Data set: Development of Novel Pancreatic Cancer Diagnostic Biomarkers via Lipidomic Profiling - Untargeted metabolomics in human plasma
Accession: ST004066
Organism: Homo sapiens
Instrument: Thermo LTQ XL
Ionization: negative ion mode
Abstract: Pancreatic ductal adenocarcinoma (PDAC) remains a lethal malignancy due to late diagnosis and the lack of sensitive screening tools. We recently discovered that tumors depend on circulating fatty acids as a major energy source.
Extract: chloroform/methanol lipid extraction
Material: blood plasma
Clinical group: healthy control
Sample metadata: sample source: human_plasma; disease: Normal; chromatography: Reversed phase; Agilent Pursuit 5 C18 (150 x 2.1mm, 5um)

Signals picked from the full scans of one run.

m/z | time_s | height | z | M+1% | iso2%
832.7 | 623 | 2.5e4 | 1 | 30 | -
233.0 | 627 | 8.0e3 | - | - | -
115.2 | 628 | 7.7e3 | - | - | -
857.7 | 628 | 7.9e4 | 1 | 50 | 14
173.0 | 641 | 1.0e4 | - | - | -
925.7 | 642 | 9.8e3 | - | - | -
119.0 | 648 | 9.6e3 | - | - | -
666.6 | 655 | 5.1e4 | 1 | 43 | -
692.6 | 656 | 6.2e4 | 1 | 52 | -
238.9 | 670 | 3.0e4 | - | - | -
157.0 | 670 | 2.8e4 | - | - | -
130.0 | 670 | 2.7e4 | - | - | -
306.9 | 670 | 2.2e4 | - | - | -
170.9 | 670 | 1.7e4 | - | - | -
250.0 | 670 | 1.5e4 | - | - | -
316.9 | 671 | 1.8e5 | - | - | -
384.9 | 671 | 6.9e4 | - | - | -
452.9 | 671 | 2.4e4 | - | - | -
242.9 | 671 | 1.6e4 | - | - | -
693.6 | 676 | 1.8e4 | - | - | -
913.7 | 684 | 9.7e3 | - | - | -
845.7 | 689 | 6.6e4 | 1 | 54 | -
219.0 | 689 | 2.3e4 | - | - | -
173.0 | 689 | 1.4e4 | - | - | -
105.0 | 703 | 1.4e4 | - | - | -
680.6 | 716 | 8.2e4 | 1 | 48 | -
103.0 | 716 | 6.1e4 | - | - | -
238.9 | 716 | 4.7e4 | - | - | -
175.0 | 716 | 4.4e4 | - | - | -
306.9 | 716 | 3.3e4 | - | - | -
130.0 | 716 | 3.2e4 | - | - | -
242.9 | 716 | 2.4e4 | - | - | -
114.0 | 716 | 2.0e4 | - | - | -
170.9 | 716 | 1.9e4 | - | - | -
249.0 | 717 | 3.7e5 | - | - | -
316.9 | 717 | 2.1e5 | - | - | -
384.9 | 717 | 8.9e4 | - | - | -
452.9 | 717 | 4.0e4 | - | - | -
250.0 | 734 | 1.5e4 | - | - | -
163.0 | 746 | 1.4e4 | - | - | -
219.0 | 748 | 1.8e4 | - | - | -
927.7 | 748 | 1.2e4 | - | - | -
859.7 | 749 | 7.5e4 | 1 | 53 | 14
111.0 | 749 | 3.9e4 | - | - | -
173.0 | 750 | 1.4e4 | - | - | -
119.0 | 751 | 1.2e4 | - | - | -
250.0 | 774 | 1.4e4 | - | - | -
694.6 | 783 | 1.9e5 | 1 | 43 | -
684.6 | 783 | 4.0e4 | - | - | -
105.0 | 817 | 1.9e4 | - | - | -
111.0 | 817 | 1.5e4 | - | - | -
114.0 | 820 | 2.2e4 | - | - | -
157.0 | 828 | 2.5e4 | - | - | -
240.9 | 873 | 1.4e4 | - | - | -
157.0 | 889 | 1.9e4 | - | - | -
520.9 | 896 | 1.8e4 | - | - | -
310.9 | 907 | 1.5e4 | - | - | -
310.9 | 919 | 1.8e4 | - | - | -
310.9 | 930 | 1.6e4 | - | - | -
240.9 | 940 | 1.5e4 | - | - | -
306.9 | 1022 | 4.4e4 | - | - | -
374.9 | 1025 | 2.1e4 | - | - | -
170.9 | 1026 | 2.6e4 | - | - | -
240.9 | 1026 | 1.9e4 | - | - | -
139.0 | 1026 | 2.6e4 | - | - | -
316.9 | 1046 | 3.7e5 | - | - | -
384.9 | 1046 | 1.8e5 | - | - | -
452.9 | 1046 | 7.2e4 | - | - | -
250.0 | 1048 | 3.3e4 | - | - | -
159.0 | 1053 | 1.5e5 | - | - | -
227.0 | 1053 | 1.1e5 | - | - | -
129.0 | 1053 | 7.8e4 | - | - | -
295.0 | 1053 | 5.8e4 | - | - | -
304.9 | 1054 | 3.8e4 | - | - | -
219.0 | 1065 | 3.8e4 | - | - | -
179.0 | 1070 | 3.8e4 | - | - | -
91.0 | 1074 | 7.8e4 | - | - | -
170.9 | 1086 | 5.8e4 | - | - | -
141.0 | 1099 | 5.0e4 | - | - | -
91.0 | 1100 | 1.1e5 | - | - | -
163.0 | 1105 | 4.0e4 | - | - | -
306.9 | 1127 | 5.9e4 | - | - | -
